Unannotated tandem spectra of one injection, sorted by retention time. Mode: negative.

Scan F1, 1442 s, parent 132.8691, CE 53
68.9959 / 0.68
71.0143 / 0.21
91.9889 / 0.20
91.9935 / 0.18
110.0503 / 0.15
132.8691 / 1.00

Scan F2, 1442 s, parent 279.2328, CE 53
50.2273 / 0.89
50.6689 / 0.79
53.6788 / 0.88
56.5618 / 0.80
58.7210 / 0.76
110.6994 / 0.96
117.1667 / 0.93
171.9986 / 0.95
276.0255 / 1.00

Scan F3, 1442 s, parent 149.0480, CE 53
55.9230 / 0.49
61.9885 / 0.93
63.9926 / 0.64
82.0179 / 0.51
86.0143 / 0.67
91.9927 / 0.66
134.0248 / 1.00
149.0487 / 0.68

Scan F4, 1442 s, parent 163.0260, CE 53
58.0726 / 0.39
61.9884 / 1.00
91.9913 / 0.49

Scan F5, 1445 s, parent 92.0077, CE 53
51.2683 / 0.76
56.6229 / 0.88
64.1723 / 0.79
64.5998 / 0.95
66.2103 / 0.81
69.2382 / 0.84
69.3233 / 0.95
86.7080 / 1.00

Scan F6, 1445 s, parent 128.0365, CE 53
54.2655 / 0.06
59.3288 / 0.06
91.4681 / 0.08
104.1877 / 0.07
128.0365 / 1.00

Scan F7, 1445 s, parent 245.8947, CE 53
61.9884 / 1.00

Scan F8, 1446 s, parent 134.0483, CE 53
91.9918 / 0.26
92.0263 / 0.26
107.0376 / 0.57
134.0491 / 1.00

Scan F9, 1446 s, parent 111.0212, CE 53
50.5569 / 0.28
57.0709 / 0.31
62.5608 / 0.34
92.1924 / 0.41
111.0214 / 1.00

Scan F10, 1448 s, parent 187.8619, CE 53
61.9883 / 1.00
141.8694 / 0.63
159.8801 / 0.44
187.8624 / 0.07

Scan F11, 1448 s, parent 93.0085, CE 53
56.4083 / 0.63
61.6628 / 0.57
69.2159 / 0.59
77.4670 / 0.64
79.2647 / 0.60
93.0107 / 1.00

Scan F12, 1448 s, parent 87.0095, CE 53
51.2122 / 0.43
51.4144 / 0.40
76.2971 / 0.52
87.0096 / 1.00

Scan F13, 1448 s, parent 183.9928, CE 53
52.9995 / 0.09
57.9755 / 0.27
68.9958 / 1.00
69.9992 / 0.32
112.9872 / 0.10
113.9904 / 0.23

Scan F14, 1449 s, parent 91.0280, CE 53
54.4290 / 0.88
55.5973 / 0.89
56.0218 / 1.00
65.0951 / 1.00
65.6230 / 0.87
70.7995 / 0.89

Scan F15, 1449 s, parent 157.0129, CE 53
70.4218 / 0.19
71.4482 / 0.21
76.3420 / 0.21
77.2708 / 0.23
86.7133 / 0.21
88.5854 / 0.19
89.0252 / 1.00
114.5804 / 0.23
129.3062 / 0.22
146.6574 / 0.22

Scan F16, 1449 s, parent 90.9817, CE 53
58.3814 / 0.68
71.9173 / 1.00
72.5579 / 0.81
75.1792 / 0.68

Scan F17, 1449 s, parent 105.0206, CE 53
52.5146 / 0.15
59.0138 / 1.00
80.3632 / 0.16
82.3468 / 0.14
91.9893 / 0.22
91.9945 / 0.17

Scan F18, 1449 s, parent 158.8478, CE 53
55.9622 / 0.29
58.0645 / 0.29
91.9906 / 0.57
158.8482 / 1.00

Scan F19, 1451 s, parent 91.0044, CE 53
69.3092 / 0.99
89.2415 / 1.00

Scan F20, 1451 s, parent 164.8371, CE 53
69.0180 / 0.09
91.9897 / 0.20
91.9946 / 0.12
164.8373 / 1.00

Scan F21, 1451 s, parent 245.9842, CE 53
61.9883 / 1.00

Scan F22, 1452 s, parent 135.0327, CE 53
65.0145 / 0.47
66.0098 / 0.16
89.0253 / 0.24
92.0262 / 1.00
124.9223 / 0.09
135.0324 / 0.54

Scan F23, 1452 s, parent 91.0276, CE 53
52.3726 / 0.73
54.6801 / 1.00
59.0563 / 0.78
60.9890 / 0.77
62.8108 / 0.83
65.3880 / 0.82
75.9401 / 0.86

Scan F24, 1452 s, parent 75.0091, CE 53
57.0660 / 0.09
69.1633 / 0.10
69.9884 / 0.12
75.0090 / 1.00

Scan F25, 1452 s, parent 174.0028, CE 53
61.9883 / 1.00
109.9869 / 0.07
115.1221 / 0.08
169.8776 / 0.08

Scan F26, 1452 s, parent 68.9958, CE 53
56.5261 / 1.00
57.5011 / 0.92
58.2554 / 0.92
59.7962 / 0.97

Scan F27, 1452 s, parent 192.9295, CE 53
61.9882 / 1.00
90.9343 / 0.81
112.1315 / 0.85
122.0373 / 0.75
126.8916 / 0.86
162.8427 / 0.76

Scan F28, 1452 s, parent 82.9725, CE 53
80.1598 / 1.00

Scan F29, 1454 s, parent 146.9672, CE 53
61.9883 / 1.00

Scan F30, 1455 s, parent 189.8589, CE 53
61.9884 / 1.00
143.8664 / 0.65
161.8770 / 0.43
189.8593 / 0.07

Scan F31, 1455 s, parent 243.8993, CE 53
61.9883 / 1.00

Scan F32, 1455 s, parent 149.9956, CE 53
53.8975 / 0.53
60.0691 / 0.48
66.0773 / 0.56
91.9918 / 1.00

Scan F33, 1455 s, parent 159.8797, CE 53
55.0796 / 0.11
61.9884 / 0.62
141.8694 / 1.00
159.8802 / 0.98

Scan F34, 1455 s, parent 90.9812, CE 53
50.7907 / 0.77
52.3605 / 0.76
52.9197 / 0.71
54.4299 / 0.84
57.4206 / 0.66
63.1622 / 0.78
63.5919 / 1.00
69.6743 / 0.73
72.8550 / 0.87
73.5623 / 0.84

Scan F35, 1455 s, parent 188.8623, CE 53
61.9883 / 1.00
64.0711 / 0.14
71.9756 / 0.11
77.9047 / 0.12
142.8701 / 0.20
160.8805 / 0.24

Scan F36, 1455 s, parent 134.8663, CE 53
65.0145 / 0.46
66.0098 / 0.18
89.0250 / 0.17
91.9923 / 0.13
92.0263 / 1.00
134.8668 / 0.67

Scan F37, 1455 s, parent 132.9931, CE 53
55.1840 / 0.14
60.8330 / 0.16
66.5590 / 0.15
68.2874 / 0.18
68.9957 / 1.00
74.5135 / 0.16
80.4219 / 0.14
88.6877 / 0.19
91.9913 / 0.20

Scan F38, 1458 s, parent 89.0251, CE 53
54.6843 / 0.01
61.5486 / 0.01
71.0140 / 0.04
89.0252 / 1.00

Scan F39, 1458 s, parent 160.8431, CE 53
57.0100 / 0.02
91.9921 / 0.03
93.8842 / 0.02
131.1242 / 0.03
141.0145 / 0.03
160.8435 / 1.00

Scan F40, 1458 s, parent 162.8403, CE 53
61.9883 / 0.11
63.0282 / 0.02
149.8835 / 0.02
162.8405 / 1.00

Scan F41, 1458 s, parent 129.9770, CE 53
61.9884 / 1.00

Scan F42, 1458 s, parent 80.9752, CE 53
52.7110 / 0.97
64.3711 / 1.00
69.9560 / 0.90

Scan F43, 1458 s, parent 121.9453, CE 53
55.1153 / 0.12
59.6859 / 0.09
61.9884 / 1.00
65.2008 / 0.09
65.5781 / 0.12
66.5540 / 0.11
67.5900 / 0.10
84.2030 / 0.11
86.7191 / 0.13
91.9895 / 0.18
94.0307 / 0.18
98.7589 / 0.11
100.1982 / 0.10

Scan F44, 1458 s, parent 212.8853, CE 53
56.9828 / 0.12
61.9886 / 0.48
91.9919 / 0.21
115.8537 / 0.14
120.9001 / 1.00
184.9038 / 0.19

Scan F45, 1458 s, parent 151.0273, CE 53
85.8808 / 0.56
91.9896 / 0.58
108.0218 / 1.00
147.8932 / 0.56
151.0280 / 0.77

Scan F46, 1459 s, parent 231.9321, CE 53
61.9883 / 1.00
91.9888 / 0.20
91.9936 / 0.15
99.9272 / 0.16
137.0454 / 0.13

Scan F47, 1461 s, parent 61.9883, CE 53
61.9884 / 1.00

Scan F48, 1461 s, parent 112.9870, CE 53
68.9958 / 1.00

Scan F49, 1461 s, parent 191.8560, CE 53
61.9884 / 1.00
91.9926 / 0.05
145.8633 / 0.48
163.8745 / 0.31
191.8562 / 0.07

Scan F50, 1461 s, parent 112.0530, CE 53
55.7764 / 0.11
63.8587 / 0.13
79.3013 / 0.13
84.4573 / 0.14
112.0532 / 1.00

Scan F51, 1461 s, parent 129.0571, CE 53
50.6358 / 0.23
60.5025 / 0.24
84.9438 / 1.00
87.5171 / 0.25
91.9905 / 0.41
96.5168 / 0.26

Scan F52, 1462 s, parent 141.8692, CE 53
50.0479 / 0.87
51.4426 / 0.92
52.2385 / 0.81
68.4761 / 0.84
114.7483 / 0.96
120.6737 / 1.00
140.0178 / 0.99

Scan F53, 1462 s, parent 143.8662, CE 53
50.5461 / 0.89
52.0828 / 0.94
69.1714 / 1.00
84.0655 / 0.89
93.6088 / 0.98

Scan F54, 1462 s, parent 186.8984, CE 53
61.9883 / 1.00
81.8983 / 0.09
91.9902 / 0.13
122.8956 / 0.49

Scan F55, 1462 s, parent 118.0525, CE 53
54.4823 / 0.47
63.8355 / 0.55
72.6824 / 0.54
74.0250 / 1.00
108.5903 / 0.62

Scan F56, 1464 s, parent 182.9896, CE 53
68.9959 / 1.00
112.9871 / 0.23

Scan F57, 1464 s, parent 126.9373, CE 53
52.2363 / 0.12
52.2867 / 0.10
52.2983 / 0.11
53.3131 / 0.11
69.7334 / 0.12
82.9467 / 1.00
91.2271 / 0.12
124.4732 / 0.14

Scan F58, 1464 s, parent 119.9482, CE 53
61.9884 / 1.00
78.4780 / 0.04
91.9908 / 0.07

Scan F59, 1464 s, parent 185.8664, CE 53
57.9757 / 0.11
61.9884 / 1.00
123.9376 / 0.09
139.8746 / 0.66
157.8844 / 0.52

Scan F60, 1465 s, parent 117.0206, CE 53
54.9715 / 0.10
73.0297 / 1.00
91.9924 / 0.19
117.0209 / 0.25

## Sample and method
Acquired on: Thermo Q Exactive Orbitrap
Study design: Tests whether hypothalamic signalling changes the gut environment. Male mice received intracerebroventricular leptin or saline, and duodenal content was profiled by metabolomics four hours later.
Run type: pooled QC
Run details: chromatography: HILIC; Merck SeQuant ZIC-HILIC (150 x 2.1 mm, 5 µm); material: Duodenum; sample source: Quality Control; treatment group: Quality Control
Project: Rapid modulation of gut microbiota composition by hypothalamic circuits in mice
